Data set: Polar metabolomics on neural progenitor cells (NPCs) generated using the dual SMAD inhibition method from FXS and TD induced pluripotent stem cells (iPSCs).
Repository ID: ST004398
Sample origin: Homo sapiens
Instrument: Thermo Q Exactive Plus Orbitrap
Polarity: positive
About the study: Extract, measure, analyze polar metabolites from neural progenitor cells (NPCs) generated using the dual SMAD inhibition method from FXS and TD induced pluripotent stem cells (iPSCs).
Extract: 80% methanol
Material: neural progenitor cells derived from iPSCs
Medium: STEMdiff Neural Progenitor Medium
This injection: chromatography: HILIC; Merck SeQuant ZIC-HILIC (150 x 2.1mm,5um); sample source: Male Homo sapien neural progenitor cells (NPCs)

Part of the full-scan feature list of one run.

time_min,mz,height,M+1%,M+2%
1.87,703.823,1.6e5,137,-
1.87,219.174,1.3e5,-,-
1.87,638.571,1.3e5,-,-
1.87,689.818,1.2e5,-,-
1.87,708.511,1.1e5,-,-
1.90,752.558,6.5e5,44,-
1.90,768.553,6.1e5,43,-
1.90,724.527,4.5e5,56,-
1.90,473.398,4.1e5,-,-
1.90,165.091,3.2e5,-,-
1.90,914.639,3.0e5,83,-
1.90,429.372,2.8e5,-,-
1.90,766.534,2.8e5,50,-
1.90,770.566,2.8e5,-,-
1.90,689.482,2.4e5,-,-
1.90,520.508,2.4e5,-,-
1.90,936.651,2.4e5,91,-
1.90,892.627,2.4e5,113,-
1.90,870.614,2.3e5,122,-
1.90,958.665,2.1e5,123,-
1.90,411.362,2.0e5,-,-
1.90,848.600,2.0e5,139,-
1.90,674.474,1.9e5,79,-
1.90,674.510,1.8e5,-,-
1.90,740.522,1.6e5,-,-
1.90,805.076,1.3e5,-,-
1.90,689.148,1.2e5,-,-
1.90,690.507,1.2e5,-,-
1.92,728.558,7.1e5,-,-
1.92,726.542,6.4e5,40,-
1.92,718.537,5.5e5,-,-
1.92,338.341,2.6e5,-,-
1.92,826.588,1.9e5,86,-
1.92,700.571,1.7e5,-,-
1.92,718.833,1.6e5,-,-
1.92,82.728,1.5e5,-,-
1.92,733.174,1.3e5,-,-
1.92,714.505,1.2e5,-,-
1.92,371.101,1.1e5,-,-
1.94,808.583,5.3e5,57,-
1.94,84.396,4.4e5,-,-
1.94,700.526,4.1e5,44,-
1.94,369.351,1.9e5,-,-
1.94,980.678,1.7e5,99,-
1.94,466.175,1.7e5,-,-
1.94,761.515,1.5e5,-,-
1.97,87.511,7.0e5,-,-
1.97,340.248,5.6e5,-,-
1.97,81.506,5.1e5,-,-
1.97,776.579,4.2e5,45,-
1.97,81.393,3.3e5,-,-
1.97,87.176,2.8e5,-,-
1.97,84.284,2.8e5,-,-
1.97,449.348,1.6e5,-,-
1.97,309.206,1.4e5,-,-
1.97,81.170,1.2e5,-,-
1.99,277.179,4.7e5,-,-
1.99,341.316,3.1e5,-,-
1.99,421.317,2.7e5,-,-
1.99,359.164,2.5e5,-,-
1.99,344.206,2.4e5,-,-
1.99,330.227,2.3e5,-,-
1.99,768.589,2.2e5,-,-
1.99,754.537,2.0e5,-,-
1.99,728.521,1.8e5,-,-
1.99,444.331,1.6e5,-,-
1.99,400.305,1.6e5,-,-
1.99,838.629,1.3e5,-,-
2.01,105.070,4.8e5,-,-
2.01,283.190,3.9e5,-,-
2.01,281.138,3.9e5,-,-
2.01,458.311,3.8e5,-,-
2.01,309.169,3.0e5,-,-
2.01,237.112,2.2e5,-,-
2.01,275.164,2.0e5,-,-
2.01,780.550,1.9e5,-,-
2.01,356.279,1.4e5,-,-
2.01,771.572,1.4e5,-,-
2.01,743.577,1.2e5,-,-
2.04,736.575,5.3e5,-,-
2.04,770.604,4.6e5,52,-
2.04,87.398,4.0e5,-,-
2.04,411.237,3.4e5,-,-
2.04,446.274,3.1e5,-,-
2.04,84.732,2.9e5,-,-
2.04,135.080,2.8e5,-,-
2.04,267.122,2.7e5,-,-
2.04,78.504,2.7e5,-,-
2.04,430.279,2.4e5,-,-
2.04,758.496,2.3e5,-,-
2.04,474.306,2.1e5,-,-
2.04,265.179,2.1e5,-,-
2.04,209.117,1.8e5,-,-
2.04,442.337,1.8e5,-,-
2.04,243.182,1.7e5,-,-
2.04,190.144,1.6e5,-,-
2.04,458.234,1.5e5,-,-
2.04,253.179,1.4e5,-,-
2.04,255.122,1.3e5,-,-
2.04,448.290,1.1e5,-,-
2.06,121.065,2.3e5,-,-
2.06,95.086,1.4e5,-,-
2.09,708.544,6.7e5,-,-
2.09,760.656,4.8e5,-,-
2.09,163.075,3.7e5,-,-
2.09,239.128,2.1e5,-,-
2.09,195.138,1.8e5,-,-
2.11,272.185,5.7e5,-,-
2.11,269.138,5.1e5,-,-
2.11,331.204,4.2e5,-,-
2.11,177.112,3.2e5,-,-
2.11,328.232,2.7e5,-,-
2.11,228.196,2.6e5,-,-
2.13,720.588,6.6e5,43,-
2.13,309.227,5.7e5,-,-
2.13,480.308,5.6e5,-,-
2.13,511.327,4.5e5,-,-
2.13,78.174,3.9e5,-,-
2.13,268.212,3.8e5,-,-
2.13,597.363,3.8e5,-,-
2.13,692.559,3.6e5,-,-
2.13,772.583,2.8e5,-,-
2.13,464.313,2.3e5,-,-
2.13,466.329,2.3e5,-,-
2.16,489.314,6.7e5,64,-
2.16,575.350,6.5e5,-,-
2.16,956.561,6.2e5,64,-
2.16,84.495,6.2e5,-,-
2.16,660.073,5.8e5,-,-
2.16,82.105,5.4e5,-,-
2.16,79.659,5.3e5,-,-
2.16,77.213,5.2e5,-,-
2.16,741.466,4.9e5,-,-
2.16,149.060,4.8e5,-,-
2.16,566.345,4.7e5,-,-
2.16,524.371,3.9e5,-,-
2.16,225.196,3.8e5,-,-
2.16,646.067,3.2e5,-,-
2.16,677.557,3.0e5,-,-
2.16,719.541,2.4e5,-,-
2.16,81.618,2.1e5,-,-
2.18,551.670,6.6e5,-,-
2.18,390.732,5.9e5,-,-
2.18,412.746,4.9e5,-,-
2.18,785.491,4.8e5,-,-
2.18,357.235,4.7e5,-,-
2.18,729.561,4.0e5,-,-
2.18,434.759,3.8e5,52,-
2.18,526.332,3.5e5,-,-
2.18,104.107,3.2e5,-,-
2.18,555.352,3.0e5,-,-
2.18,438.297,2.6e5,-,-
2.18,87.623,2.4e5,-,-
2.20,707.920,7.0e5,-,-
2.20,914.550,7.0e5,73,-
2.20,454.283,6.6e5,76,-
2.20,702.542,6.5e5,-,-
2.20,161.096,6.5e5,-,-
2.20,732.608,6.0e5,-,-
2.20,355.220,5.5e5,-,-
2.20,179.107,4.9e5,-,-
2.20,536.995,4.7e5,-,-
2.20,729.934,4.7e5,-,-
2.20,751.947,3.7e5,-,-
2.20,273.169,3.6e5,-,-
2.23,84.495,6.7e5,-,-
2.23,659.739,5.6e5,-,-
2.23,84.551,5.3e5,-,-
2.23,608.383,5.1e5,-,-
2.23,86.941,4.8e5,-,-
2.23,564.358,4.5e5,-,-
2.23,660.408,4.4e5,-,-
2.23,368.719,4.4e5,-,-
2.23,86.997,3.6e5,-,-
2.23,689.424,3.6e5,-,-
2.23,674.749,3.5e5,-,-
2.23,330.336,3.4e5,-,-
2.23,79.715,3.2e5,-,-
2.23,89.387,2.9e5,-,-
2.23,438.280,2.9e5,-,-
2.23,552.005,2.6e5,-,-
2.23,460.293,2.5e5,-,-
2.23,91.833,2.3e5,-,-
2.25,553.828,7.0e5,55,-
2.25,619.868,6.8e5,73,-
2.25,560.328,6.0e5,-,-
2.25,566.011,5.1e5,-,-
2.25,215.128,4.8e5,-,-
2.25,631.391,4.0e5,-,-
2.25,77.269,3.9e5,-,-
2.25,72.377,3.7e5,-,-
2.25,482.306,3.1e5,-,-
2.25,82.161,3.1e5,-,-
2.25,84.607,2.4e5,-,-
2.27,708.422,6.2e5,-,-
2.27,576.343,4.4e5,-,-
2.27,74.823,3.8e5,-,-
2.27,520.333,3.8e5,-,-
2.27,730.572,3.5e5,-,-
2.27,499.647,3.5e5,-,-
